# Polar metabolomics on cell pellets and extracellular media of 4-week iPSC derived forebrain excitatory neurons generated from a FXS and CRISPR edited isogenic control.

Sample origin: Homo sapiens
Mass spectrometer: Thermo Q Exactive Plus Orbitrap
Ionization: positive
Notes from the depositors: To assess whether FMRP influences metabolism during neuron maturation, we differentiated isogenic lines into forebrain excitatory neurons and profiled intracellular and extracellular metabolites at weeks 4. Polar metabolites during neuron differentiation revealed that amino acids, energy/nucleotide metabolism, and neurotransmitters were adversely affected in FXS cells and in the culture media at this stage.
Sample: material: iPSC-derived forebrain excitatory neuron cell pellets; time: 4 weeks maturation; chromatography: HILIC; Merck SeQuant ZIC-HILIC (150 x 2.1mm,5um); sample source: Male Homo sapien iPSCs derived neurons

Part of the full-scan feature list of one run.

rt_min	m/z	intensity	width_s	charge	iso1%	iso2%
5.84	138.055	5.6e5	22	1	15	-
5.84	249.061	5.1e5	13	-	-	-
5.84	121.040	4.0e5	17	-	-	-
5.84	416.373	1.9e5	33	-	-	-
5.84	131.086	1.5e5	39	-	-	-
5.84	284.197	1.5e5	33	-	-	-
5.84	115.042	1.4e5	14	-	-	-
5.84	75.056	1.1e5	37	-	-	-
5.84	72.045	8.3e4	26	-	-	-
5.84	186.076	7.7e4	26	-	-	-
5.84	103.087	7.3e4	27	-	-	-
5.84	247.084	5.7e4	10	-	-	-
5.84	215.094	5.4e4	12	-	-	-
5.84	269.066	5.1e4	13	-	-	-
5.86	244.093	4.6e5	17	-	-	-
5.86	126.066	3.3e5	29	-	-	-
5.86	134.118	1.6e5	30	-	-	-
5.86	204.087	1.5e5	32	-	-	-
5.86	192.024	1.3e5	14	-	-	-
5.86	456.068	1.2e5	16	-	-	-
5.86	471.206	1.2e5	14	-	-	-
5.86	147.076	8.5e4	16	-	-	-
5.86	161.096	7.8e4	26	-	-	-
5.86	265.035	7.1e4	16	-	-	-
5.86	227.064	6.2e4	10	-	-	-
5.86	201.124	5.7e4	26	-	-	-
5.86	150.092	4.9e4	9	-	-	-
5.89	123.041	5.8e5	26	-	-	-
5.89	518.072	2.2e5	16	-	-	-
5.89	857.198	1.2e5	14	-	-	-
5.89	168.069	7.2e4	26	-	-	-
5.89	200.128	5.8e4	10	-	-	-
5.89	208.170	5.5e4	25	-	-	-
5.89	99.067	4.3e4	10	-	-	-
5.91	462.076	4.8e5	19	1	19	-
5.91	107.061	3.1e5	52	-	-	-
5.91	496.090	3.0e5	23	-	-	-
5.91	258.109	2.1e5	14	-	-	-
5.91	183.092	1.6e5	23	-	-	-
5.91	428.276	1.5e5	35	-	-	-
5.91	651.183	1.4e5	16	-	-	-
5.91	835.217	1.4e5	12	-	-	-
5.91	128.082	1.3e5	35	-	-	-
5.91	879.178	1.2e5	14	-	-	-
5.91	100.051	1.2e5	26	-	-	-
5.91	220.133	1.0e5	30	-	-	-
5.91	418.135	8.8e4	12	-	-	-
5.91	158.064	8.5e4	19	-	-	-
5.91	487.179	8.5e4	10	-	-	-
5.91	116.127	8.4e4	30	-	-	-
5.91	629.200	7.9e4	22	-	-	-
5.91	478.050	7.8e4	16	-	-	-
5.91	284.207	7.7e4	30	-	-	-
5.91	157.076	5.8e4	9	-	-	-
5.91	322.187	5.6e4	14	-	-	-
5.91	142.098	5.6e4	23	-	-	-
5.91	226.180	5.3e4	9	-	-	-
5.91	286.310	5.0e4	13	-	-	-
5.91	326.280	4.7e4	12	-	-	-
5.94	169.076	1.8e5	29	-	-	-
5.94	117.103	1.2e5	33	-	-	-
5.94	154.123	7.2e4	27	-	-	-
5.94	203.139	5.6e4	13	-	-	-
5.94	95.086	5.5e4	25	-	-	-
5.94	234.149	4.8e4	10	-	-	-
5.96	83.061	7.8e5	9	-	-	-
5.96	540.054	1.1e5	13	-	-	-
5.96	708.512	9.8e4	22	1	63	-
5.96	124.041	7.7e4	22	-	-	-
5.96	178.098	5.4e4	17	-	-	-
5.98	123.041	6.0e5	33	-	-	-
5.98	125.071	4.3e5	47	-	-	-
5.98	87.092	3.5e5	66	-	-	-
5.98	484.058	1.2e5	12	-	-	-
5.98	163.108	1.0e5	25	-	-	-
5.98	481.108	8.0e4	9	-	-	-
5.98	180.045	5.5e4	25	-	-	-
5.98	536.166	5.1e4	20	-	-	-
5.98	477.163	4.0e4	7	-	-	-
6.01	111.056	5.3e5	42	-	-	-
6.01	96.081	4.3e5	26	-	-	-
6.01	152.057	2.4e5	6	-	-	-
6.01	282.049	1.1e5	17	-	-	-
6.01	125.038	1.1e5	33	-	-	-
6.01	339.264	9.6e4	25	-	-	-
6.01	261.121	6.9e4	23	-	-	-
6.01	213.160	6.4e4	32	-	-	-
6.01	179.126	4.4e4	10	-	-	-
6.03	266.075	3.9e5	20	1	13	-
6.03	144.928	1.2e5	16	-	-	-
6.03	252.048	8.3e4	30	-	-	-
6.03	300.646	5.9e4	7	-	-	-
6.03	163.112	5.8e4	20	-	-	-
6.03	184.133	5.4e4	12	-	-	-
6.03	181.109	4.9e4	12	-	-	-
6.03	184.108	4.3e4	10	-	-	-
6.06	128.954	4.4e5	13	-	-	-
6.06	302.124	1.2e5	22	-	-	-
6.06	139.087	1.2e5	35	-	-	-
6.06	221.075	1.1e5	16	-	-	-
6.06	222.098	8.4e4	30	-	-	-
6.06	131.082	6.1e4	23	-	-	-
6.06	165.113	5.9e4	16	-	-	-
6.06	176.066	5.6e4	9	-	-	-
6.06	165.077	5.2e4	16	-	-	-
6.06	104.037	4.4e4	16	-	-	-
6.06	185.071	4.2e4	10	-	-	-
6.08	115.087	3.4e5	35	-	-	-
6.08	130.123	1.0e5	32	-	-	-
6.08	199.087	7.9e4	30	-	-	-
6.08	143.118	5.9e4	14	-	-	-
6.08	154.990	4.3e4	12	-	-	-
6.10	83.061	9.5e5	23	-	-	-
6.10	99.056	2.6e5	49	-	-	-
6.10	89.080	2.4e5	69	-	-	-
6.10	89.108	1.6e5	33	-	-	-
6.10	251.185	1.3e5	37	-	-	-
6.10	139.098	7.2e4	25	-	-	-
6.10	152.071	7.2e4	29	-	-	-
6.10	175.119	7.2e4	19	-	-	-
6.10	663.453	7.0e4	26	-	-	-
6.10	290.124	6.2e4	25	-	-	-
6.10	146.093	5.2e4	17	-	-	-
6.10	200.238	5.1e4	17	-	-	-
6.13	98.072	5.5e5	143	-	-	-
6.13	113.071	2.6e5	59	-	-	-
6.13	244.079	2.2e5	24	-	-	-
6.13	202.043	1.6e5	13	-	-	-
6.13	140.038	1.1e5	13	-	-	-
6.13	388.342	1.0e5	30	-	-	-
6.13	169.134	8.5e4	27	-	-	-
6.13	169.097	7.7e4	30	-	-	-
6.13	158.081	7.3e4	26	-	-	-
6.13	108.081	7.0e4	26	-	-	-
6.13	445.165	6.9e4	16	-	-	-
6.13	84.056	6.8e4	16	-	-	-
6.13	126.128	5.3e4	17	-	-	-
6.13	91.095	4.7e4	17	-	-	-
6.13	152.107	4.1e4	9	-	-	-
6.15	174.039	4.4e5	12	-	-	-
6.15	187.108	3.8e5	32	-	-	-
6.15	146.980	3.1e5	77	-	-	-
6.15	224.112	2.8e5	16	-	-	-
6.15	122.081	2.3e5	29	-	-	-
6.15	167.154	2.1e5	22	-	-	-
6.15	116.107	1.8e5	35	-	-	-
6.15	222.109	1.5e5	17	-	-	-
6.15	154.134	1.3e5	39	-	-	-
6.15	123.067	1.2e5	32	-	-	-
6.15	174.998	1.0e5	16	-	-	-
6.15	373.138	7.9e4	9	-	-	-
6.15	246.094	7.6e4	10	-	-	-
6.15	151.087	7.5e4	32	-	-	-
6.15	122.097	6.4e4	22	-	-	-
6.15	138.103	6.3e4	26	-	-	-
6.15	206.129	6.0e4	13	-	-	-
6.15	165.068	6.0e4	19	-	-	-
6.15	245.150	5.6e4	9	-	-	-
6.15	183.161	5.5e4	14	-	-	-
6.15	212.212	4.7e4	16	-	-	-
6.18	162.050	9.6e5	13	-	-	-
6.18	118.081	7.2e5	16	-	-	-
6.18	194.118	2.6e5	130	-	-	-
6.18	114.111	1.9e5	42	-	-	-
6.18	319.114	1.8e5	13	-	-	-
6.18	196.064	1.5e5	11	-	-	-
6.18	141.066	1.3e5	36	-	-	-
6.18	124.059	9.8e4	32	-	-	-
6.18	203.077	9.2e4	10	-	-	-
6.18	227.114	8.8e4	27	-	-	-
6.18	418.177	8.5e4	7	-	-	-
6.18	263.135	8.3e4	12	-	-	-
6.18	156.102	8.0e4	26	-	-	-
6.18	193.095	8.0e4	12	-	-	-
6.18	514.751	7.3e4	14	-	-	-
6.18	280.169	5.7e4	19	-	-	-
6.18	171.146	5.4e4	12	-	-	-
6.20	152.057	5.3e5	13	-	-	-
6.20	261.145	2.7e5	30	-	-	-
6.20	298.161	2.6e5	10	-	-	-
6.20	158.154	2.6e5	50	-	-	-
6.20	374.214	2.4e5	11	-	-	-
6.20	301.111	2.0e5	10	-	-	-
6.20	150.077	1.7e5	17	-	-	-
6.20	72.078	1.7e5	14	-	-	-
6.20	288.203	1.6e5	20	-	-	-
6.20	356.218	1.2e5	10	-	-	-
6.20	190.013	1.2e5	12	-	-	-
6.20	238.086	1.1e5	11	-	-	-
6.20	336.120	9.2e4	7	-	-	-
6.20	214.127	9.2e4	29	-	-	-
6.20	128.048	9.0e4	12	-	-	-
6.20	279.093	8.0e4	26	-	-	-
6.20	178.108	7.6e4	20	-	-	-
6.20	179.093	7.4e4	25	-	-	-
6.20	101.060	5.9e4	25	-	-	-
6.20	170.093	5.7e4	12	-	-	-
6.20	760.583	4.3e4	7	-	-	-
6.22	229.118	6.2e5	23	1	12	-
6.22	76.095	6.0e5	17	-	-	-
